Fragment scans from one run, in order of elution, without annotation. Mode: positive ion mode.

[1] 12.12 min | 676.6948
strong (>30%): 563.230 549.239 336.151
medium (5-30%): 564.246 550.205 463.271 449.187 354.148 350.173 337.112 232.117 218.042
weak (<5%): 657.336 641.309 464.314 368.117 351.226 236.065

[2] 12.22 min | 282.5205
strong (>30%): 265.214 247.202
medium (5-30%): 266.272 248.282 226.223 198.168 191.172 177.196 170.148 167.165 163.149 151.159 149.158 125.147 123.132
weak (<5%): 165.174 128.132 121.111

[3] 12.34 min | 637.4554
strong (>30%): 635.383 618.324 581.116 359.242 357.226 337.213
medium (5-30%): 620.450 619.280 612.366 582.258 582.057 581.238 525.167 491.182 463.223 335.284 303.275 301.097

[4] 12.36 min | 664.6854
strong (>30%): 335.138 334.140
medium (5-30%): 607.324 590.334 551.277 336.088 332.154
weak (<5%): 647.220 591.199 501.279 500.758 337.080 316.114 311.310 286.140

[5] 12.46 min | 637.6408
strong (>30%): 633.381 620.437 359.232 357.229 301.160
medium (5-30%): 635.443 619.321 618.459 617.749 604.553 581.202 465.340 413.164 358.232 338.291 337.234 335.245 303.180

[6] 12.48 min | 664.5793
strong (>30%): 662.390 608.302 607.311 551.234
medium (5-30%): 648.331 647.286 646.492 646.096 645.229 630.418 609.280 603.287 552.212 544.349 543.386 495.319 411.252 410.158

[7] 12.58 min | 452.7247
strong (>30%): 312.388
medium (5-30%): 313.344
weak (<5%): 184.201

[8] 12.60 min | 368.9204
strong (>30%): 345.152 328.107 327.035 324.288 299.272
medium (5-30%): 359.866 351.334 348.897 345.701 330.995 327.185 325.985 324.784 322.132 273.178 271.129 172.991 159.116

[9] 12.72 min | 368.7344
strong (>30%): 345.770 328.113 327.125 326.120 324.254
medium (5-30%): 352.224 349.090 346.010 325.346 322.081 241.089 202.038 201.005 189.087 177.113 175.194 173.133 143.107

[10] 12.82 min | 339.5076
strong (>30%): 321.295
medium (5-30%): 322.312 304.325 303.307 269.232 255.210 241.187 227.178 213.239 199.179 181.168
weak (<5%): 283.227 251.242 223.190 209.186 185.186 171.100 153.181

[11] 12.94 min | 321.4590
strong (>30%): 303.303
medium (5-30%): 304.338 205.244 191.135 177.157 165.113 163.186 149.154 141.043 137.172 125.104 123.138 121.141
weak (<5%): 284.275 247.295 221.268 135.133 111.103

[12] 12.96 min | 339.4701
strong (>30%): 322.257 321.279
medium (5-30%): 320.075 310.929 304.263 292.085 279.293 269.257 255.139 247.172 241.200 238.053 219.180 210.179 209.149 185.079 181.196 123.138

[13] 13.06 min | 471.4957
strong (>30%): 455.420 454.280 453.303 452.270 430.226 426.216 425.394 425.239 417.163 413.315 411.288 363.163 358.054 295.147 262.240 228.102 214.063
medium (5-30%): 188.098

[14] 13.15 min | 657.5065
strong (>30%): 655.429 641.333 640.408 639.258 638.273 622.457 613.467 599.267 513.327 511.181 459.260 376.176 375.193 319.251
medium (5-30%): 638.512 626.420 622.236 529.198

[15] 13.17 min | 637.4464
strong (>30%): 619.289 600.261 491.295 463.245 309.219
medium (5-30%): 620.463 618.215 603.269 601.240 599.206 591.960 591.193 522.236 492.396 464.245 437.138 381.090 367.015

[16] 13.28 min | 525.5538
strong (>30%): 283.272 270.271
medium (5-30%): 509.169 508.321 507.301 485.098 483.123 479.285 465.373 464.246 463.122 453.282 327.193 298.256 297.280 284.128 271.330 256.302

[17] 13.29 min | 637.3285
strong (>30%): 635.469 620.396 619.295 618.989 618.336 617.347 578.491 577.431 491.300 479.275 381.182 380.265
medium (5-30%): 601.202 592.996 592.255 591.243 492.333 463.301

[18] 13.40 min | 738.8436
strong (>30%): 482.347 474.384 457.344 456.372
medium (5-30%): 557.320 501.336 500.338 483.367 475.318 458.312 236.132
weak (<5%): 736.475 720.455 559.244 558.217 557.774 484.316

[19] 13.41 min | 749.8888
strong (>30%): 568.850 568.349 567.870
medium (5-30%): 747.516 732.572 731.592 713.694 709.378 669.388 569.672 569.312 567.357
weak (<5%): 744.593 730.587 594.352 569.931 491.296 455.349

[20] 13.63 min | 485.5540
strong (>30%): 476.365 468.952 468.118 467.308 466.415 465.841 429.344 404.241 371.834 359.275 358.342 358.121 305.244 277.209 255.074 243.022 238.834 230.053

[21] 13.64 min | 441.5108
strong (>30%): 437.189 423.227 422.351 335.276 287.291 287.114 234.189 233.164 217.178 131.135
medium (5-30%): 439.199 423.398 273.215 259.208 216.112 215.183 189.186 147.037

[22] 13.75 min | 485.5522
strong (>30%): 469.214 467.350 466.353 439.330
medium (5-30%): 468.413 445.200 444.130 443.969 431.149 428.053 413.358 383.373 358.231 335.072 330.034 311.389 305.096 183.084

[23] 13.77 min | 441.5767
strong (>30%): 425.328 424.341 424.183 423.358 422.304 400.136 399.181 385.302 187.120
medium (5-30%): 436.157 397.319 368.429 309.269 290.959 243.165 229.132 203.120 191.153

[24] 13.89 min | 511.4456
strong (>30%): 509.604 509.290 493.356 327.240 283.185 256.221 255.160
medium (5-30%): 495.243 477.273 467.358 465.251 464.249 463.136 462.190 413.328 339.325 285.245 257.231

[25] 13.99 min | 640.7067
strong (>30%): 283.280
medium (5-30%): 624.462 623.273 622.348 596.272 595.393 467.284 312.249 311.271 284.267 255.213
weak (<5%): 638.533 625.390 603.218 593.257 593.042 521.476 385.284

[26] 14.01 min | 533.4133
strong (>30%): 431.276 372.218
medium (5-30%): 531.347 475.250 473.386 432.276 429.304 416.178 415.271 405.294 393.265 373.251 371.203 345.186 307.877 195.053
weak (<5%): 421.240 420.003

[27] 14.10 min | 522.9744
strong (>30%): 270.338
medium (5-30%): 299.302 271.325

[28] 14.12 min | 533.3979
strong (>30%): 531.297 475.274 195.084
medium (5-30%): 515.295 493.328 489.472 489.167 486.941 432.358 431.294 415.303 379.219 372.243 361.284 346.193 255.124 251.123 221.039

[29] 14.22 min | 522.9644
strong (>30%): 298.336 270.334
medium (5-30%): 521.222 507.167 506.366 505.310 503.302 477.412 463.271 419.294 299.312 271.299 255.121 241.058
weak (<5%): 504.285 325.310 298.702 283.169

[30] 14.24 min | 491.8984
strong (>30%): 475.329 474.406 474.161 473.389 472.231 447.352 446.418 445.298 436.182 434.269 429.344 419.258 405.225 404.117 379.283 366.350 240.106 239.034

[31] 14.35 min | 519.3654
strong (>30%): 517.368 473.264 257.067 239.081
medium (5-30%): 503.412 500.736 476.223 474.194 448.247 447.460 365.196 258.109 226.064 225.247 212.100 211.039 185.138 167.190

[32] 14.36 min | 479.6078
strong (>30%): 197.127
medium (5-30%): 477.412 460.317 458.835 435.176 421.356 377.146 265.157 198.057
weak (<5%): 469.241 458.238 437.169 434.664 430.400 372.053 298.275 270.311 239.028

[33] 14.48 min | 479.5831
strong (>30%): 197.109
medium (5-30%): 477.288 463.336 462.235 460.409 459.327 445.143 435.262 434.324 433.269 422.358 366.166 311.095 296.260 267.195 265.260 239.101 198.078

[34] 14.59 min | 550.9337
strong (>30%): 298.341
medium (5-30%): 535.408 505.318 299.363
weak (<5%): 534.391 532.286 491.328 297.124 296.302 283.191

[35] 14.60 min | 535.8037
strong (>30%): 434.314 433.312 375.234 374.249 255.157
medium (5-30%): 491.255 477.230 467.351 417.264 415.316 373.283 347.277 331.144 330.289 305.198 297.267 256.130 197.129

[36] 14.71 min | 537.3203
strong (>30%): 255.131
medium (5-30%): 491.520 469.271 468.312 467.351 257.101 256.152 213.111 197.127
weak (<5%): 535.516 520.407 492.301

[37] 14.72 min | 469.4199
strong (>30%): 453.060 452.281 451.979 451.347 449.448 433.262 389.206 328.180 327.190 293.959 284.179 283.148 163.147
medium (5-30%): 453.370 423.113 410.350 270.084 255.929

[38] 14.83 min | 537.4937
strong (>30%): 468.357 255.143
medium (5-30%): 497.250 467.334 296.338 256.142 213.083 197.099
weak (<5%): 520.406 519.148 491.342 469.416

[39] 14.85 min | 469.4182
strong (>30%): 467.365 451.249 283.164
medium (5-30%): 452.075 450.485 450.201 449.338 427.107 425.355 423.472 422.185 409.293 405.117 367.211 328.193 327.339 324.348 284.170

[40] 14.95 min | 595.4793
strong (>30%): 313.167
medium (5-30%): 593.471 314.160 271.111 255.134
weak (<5%): 213.115

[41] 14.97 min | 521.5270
strong (>30%): 517.360 461.361 257.081 239.114
medium (5-30%): 519.245 518.436 516.346 515.253 502.463 474.296 473.312 462.335 449.370 270.255 258.126 240.095 211.146 185.033

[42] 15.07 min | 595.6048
strong (>30%): 313.142
medium (5-30%): 314.149 271.142 255.128
weak (<5%): 256.120

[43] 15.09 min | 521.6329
strong (>30%): 461.347 257.081 239.064
medium (5-30%): 512.214 505.355 503.251 502.116 481.224 463.316 462.396 451.241 395.241 378.088 349.210 320.941 257.967 253.088 167.017

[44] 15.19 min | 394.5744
strong (>30%): 323.249 134.114
medium (5-30%): 324.156 322.238 282.209 135.150

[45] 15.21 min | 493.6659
strong (>30%): 474.467 449.306 447.220 439.162 381.139
medium (5-30%): 476.381 473.768 473.318 472.294 465.308 464.455 448.440 446.178 419.178 339.255 283.171 270.294 239.053

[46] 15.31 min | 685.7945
strong (>30%): 683.426 681.296 680.321 669.393 661.991 629.364 627.404 533.348 515.231 415.116 405.178
medium (5-30%): 682.464 640.320 616.616 595.272 552.274 515.455 465.053

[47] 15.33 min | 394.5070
strong (>30%): 269.179 268.148 134.122
medium (5-30%): 377.241 376.321 375.289 335.254 324.237 323.240 322.240 309.134 270.165 267.172 251.177 211.145 199.070
weak (<5%): 282.149 241.213

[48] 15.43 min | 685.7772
strong (>30%): 683.369 678.772 668.257 641.160 640.275 607.392 531.323 514.369
medium (5-30%): 674.960 669.102 665.491 629.272 611.346 571.247 552.208 546.232 483.103 233.054

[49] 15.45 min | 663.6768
strong (>30%): 608.316 607.296 551.280
medium (5-30%): 609.283 552.280 496.286 495.231
weak (<5%): 553.271

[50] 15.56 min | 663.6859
strong (>30%): 608.308 607.324 551.263
medium (5-30%): 552.278 549.283 496.253 495.273
weak (<5%): 661.347 553.237 336.143

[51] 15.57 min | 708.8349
strong (>30%): 664.360 663.417
medium (5-30%): 665.332 639.485 608.327 607.359
weak (<5%): 640.462 429.284

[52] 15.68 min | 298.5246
strong (>30%): 281.341 276.273 254.928 252.928 239.110 227.991 213.022 209.127 200.086 187.022 158.116 127.084 111.116
medium (5-30%): 282.178 251.959 237.928 210.959 146.053

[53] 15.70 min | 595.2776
strong (>30%): 593.356
medium (5-30%): 579.190 578.567 577.385 577.210 576.431 575.482 558.376 549.223 547.277 537.225 519.383 509.163 483.154 469.126 313.158 311.234 227.239

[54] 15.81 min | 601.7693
strong (>30%): 349.163
medium (5-30%): 599.391 545.358 459.300 415.049 350.174
weak (<5%): 532.337 471.513 461.370 381.356 291.140 249.209

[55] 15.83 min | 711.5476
strong (>30%): 664.377 430.225 429.249
medium (5-30%): 709.477 665.279 641.469 608.334 530.484 388.192 387.202 371.190 329.184
weak (<5%): 673.322 663.435 643.458 609.282 431.242 372.241

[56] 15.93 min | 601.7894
strong (>30%): 349.152
medium (5-30%): 584.444 583.445 555.507 546.436 545.387 545.062 532.333 531.354 529.392 475.263 471.298 460.304 459.289 415.205 350.141 283.342 265.145

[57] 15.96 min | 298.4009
strong (>30%): 296.367 283.180 281.084 279.781 279.179 278.271 270.303 261.084 256.970 254.271 250.803 219.209 169.147 158.053 100.115
medium (5-30%): 242.178 223.116

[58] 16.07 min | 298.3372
strong (>30%): 281.053 280.166 279.175 261.254 255.262 254.250 245.244 187.022 183.135 176.928 165.129
medium (5-30%): 269.210 262.053 256.228 255.960 253.147 239.138 179.957

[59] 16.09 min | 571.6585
strong (>30%): 553.333 371.144 323.253
medium (5-30%): 555.353 554.279 527.258 515.392 513.308 429.293 373.114 372.215 337.193 309.200 291.156 283.123 275.137 235.106 177.097

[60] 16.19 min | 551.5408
strong (>30%): 532.428 531.271 509.339 354.362 323.235
medium (5-30%): 535.217 533.450 511.282 508.239 506.354 452.166 420.272 389.137 351.247 299.253 295.151 272.140 237.086

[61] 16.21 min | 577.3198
strong (>30%): 575.364 535.359 295.168
medium (5-30%): 559.277 536.311 296.159
weak (<5%): 558.425 405.145 253.162 237.087

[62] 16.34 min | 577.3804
strong (>30%): 575.357
medium (5-30%): 559.261 536.401 535.333 295.196
weak (<5%): 550.332 535.458 517.328 505.235 253.100

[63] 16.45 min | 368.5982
strong (>30%): 324.323
medium (5-30%): 353.198 349.185 344.717 308.148
weak (<5%): 356.273 346.305 312.280 287.085 261.304 255.168 254.105 145.050

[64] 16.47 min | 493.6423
strong (>30%): 381.247
medium (5-30%): 476.363 475.339 474.402 474.152 472.805 472.289 449.338 448.957 447.321 439.134 407.210 392.230 382.204 380.408 270.122 269.183 183.172

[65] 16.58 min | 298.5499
strong (>30%): 282.115 281.251 280.179 279.740 279.115 272.149 257.301 256.084 253.170 252.747 243.272 240.053 213.930 200.897 200.053 199.052 183.029 173.030

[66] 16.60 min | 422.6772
strong (>30%): 336.251
medium (5-30%): 377.242 351.290 350.263 337.247 322.244 148.137 134.141
weak (<5%): 364.290 338.277 296.254 195.095

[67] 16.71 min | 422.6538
strong (>30%): 336.265
medium (5-30%): 364.285 351.240 350.237 337.248 322.259 195.102 148.148 134.115
weak (<5%): 377.239 323.261

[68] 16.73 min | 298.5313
strong (>30%): 279.075 276.866 256.960 255.238 254.178 253.150 240.892 219.053 197.053 160.936 155.069 133.178
medium (5-30%): 262.271 256.303 237.992 153.053 144.928 116.131

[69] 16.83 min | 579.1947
strong (>30%): 577.371 297.160
medium (5-30%): 561.254 560.406 560.216 559.441 556.960 549.348 535.249 515.335 493.428 421.191 405.197 327.309 310.250 298.181 239.183 185.069

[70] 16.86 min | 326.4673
strong (>30%): 187.224 184.152
medium (5-30%): 309.166 307.068 303.210 282.335 281.084 270.763 257.116 255.178 254.079 253.178 242.271 238.928 192.178 190.932 166.209 155.107

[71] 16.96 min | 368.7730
strong (>30%): 324.318
medium (5-30%): 325.301
weak (<5%): 351.043 175.129 145.138

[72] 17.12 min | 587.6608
strong (>30%): 569.396 568.474 530.304
medium (5-30%): 578.924 571.328 570.388 551.146 543.274 531.296 475.265 474.254 457.412 429.241 394.037 393.158 333.234 295.186 283.347

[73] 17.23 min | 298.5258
strong (>30%): 279.012 260.178 255.079 253.284 234.276 200.953 187.022 176.053
medium (5-30%): 296.147 281.094 275.343 274.803 265.147 261.053 256.803 253.803 239.115 236.022

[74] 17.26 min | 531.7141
strong (>30%): 515.297 514.220 513.250 487.186 485.186 349.151 282.094 195.064
medium (5-30%): 529.448 516.203 514.464 487.298 473.338 391.306 351.045 331.194 251.128 215.959

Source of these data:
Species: Fungi
Acquired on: amaZon X
Preparation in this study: Crude extracts of fungal strains in pure culture analysed by UPLC-ESI-MS/MS on an amaZon X ion trap.
Study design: Crude extracts of many fungal strains isolated from plant root endosphere were profiled by UPLC-ESI-MS/MS for chemotaxonomy. Each run is a different strain in pure culture.
Setting: root endosphere isolate
Method: UPLC-ESI-MS/MS, amaZon X
Material: crude extract of pure fungal culture
Dataset: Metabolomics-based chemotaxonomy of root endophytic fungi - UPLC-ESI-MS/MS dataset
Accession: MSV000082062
